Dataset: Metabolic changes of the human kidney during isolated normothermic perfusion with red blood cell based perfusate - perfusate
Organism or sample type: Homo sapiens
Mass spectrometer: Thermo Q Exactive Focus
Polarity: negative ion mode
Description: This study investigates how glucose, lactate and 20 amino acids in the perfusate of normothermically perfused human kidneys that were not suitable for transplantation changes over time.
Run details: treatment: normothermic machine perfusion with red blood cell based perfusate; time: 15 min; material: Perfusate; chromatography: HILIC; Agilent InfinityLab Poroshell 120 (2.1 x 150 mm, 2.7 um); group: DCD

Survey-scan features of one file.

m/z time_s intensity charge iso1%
196.903 269 3.8e4 - -
305.047 269 4.7e4 - -
239.092 269 3.5e4 - -
127.001 273 1.3e5 - -
105.019 275 4.5e4 - -
187.051 276 3.1e4 - -
195.906 278 1.3e5 - -
89.047 278 3.6e4 - -
357.937 278 3.2e4 - -
201.906 278 4.4e4 - -
254.015 278 3.2e4 - -
146.028 278 5.3e4 - -
123.056 279 2.2e5 - -
192.078 279 4.6e4 - -
330.069 279 7.5e4 - -
89.001 279 3.4e4 - -
226.057 280 6.2e4 - -
137.072 280 4.9e4 - -
94.980 283 2.6e5 - -
223.082 283 2.6e5 - -
166.054 283 1.7e5 - -
332.084 284 5.2e4 - -
163.061 285 5.9e4 - -
319.152 286 4.7e4 - -
99.006 288 4.3e4 - -
89.003 288 3.2e4 - -
210.088 289 1.4e5 - -
176.983 289 3.6e4 - -
221.104 291 2.0e5 - -
127.001 291 1.3e5 - -
218.876 292 9.7e4 - -
89.047 292 6.3e4 - -
172.958 293 4.7e4 - -
135.045 294 4.5e4 - -
147.005 294 4.1e4 - -
139.016 295 3.1e4 - -
89.002 297 7.2e4 - -
216.880 297 1.9e5 - -
101.024 298 1.3e5 - -
89.046 298 8.1e4 - -
89.002 300 8.1e4 - -
89.001 302 9.1e4 - -
147.066 302 1.2e5 - -
357.105 302 3.5e4 - -
115.040 303 1.3e5 - -
89.046 303 1.0e5 - -
183.934 306 5.5e4 - -
89.047 306 1.5e5 - -
92.034 307 3.6e4 - -
89.001 308 1.1e5 - -
89.046 309 1.6e5 - -
145.050 311 4.9e4 - -
89.047 312 1.7e5 - -
89.001 313 2.0e5 - -
105.019 313 3.7e4 - -
89.042 314 3.5e4 - -
89.006 314 3.9e4 - -
71.014 315 3.7e4 - -
89.046 315 2.4e5 - -
213.186 316 4.0e4 - -
220.873 316 3.8e4 - -
89.001 316 2.3e5 - -
132.035 316 5.3e4 - -
105.019 316 4.3e4 - -
92.034 317 3.6e4 - -
89.048 317 1.9e5 - -
84.009 318 2.5e5 - -
89.046 318 1.2e5 - -
164.091 319 5.5e4 - -
216.854 319 1.2e5 - -
89.047 320 2.7e5 - -
89.001 320 1.0e5 - -
92.034 321 4.4e4 - -
89.002 321 2.9e5 - -
105.019 322 5.2e4 - -
270.975 323 8.4e4 - -
174.040 323 6.7e4 - -
71.014 323 4.9e4 - -
237.005 323 4.1e4 - -
180.012 323 3.1e4 - -
89.003 324 9.3e4 - -
188.949 324 1.8e5 - -
161.108 324 1.2e5 - -
190.049 324 3.8e4 - -
125.001 325 1.3e5 - -
228.205 325 3.5e4 - -
140.009 325 3.1e4 - -
145.077 325 1.4e5 - -
187.111 325 5.5e4 - -
292.923 325 4.2e4 - -
141.924 325 3.4e4 - -
216.150 325 3.3e4 - -
135.027 325 1.6e5 - -
180.078 325 6.6e4 - -
255.993 325 4.3e4 - -
167.837 326 1.2e5 - -
192.998 326 5.0e4 - -
116.072 326 3.2e4 - -
94.004 326 3.1e4 - -
126.998 326 4.8e4 - -
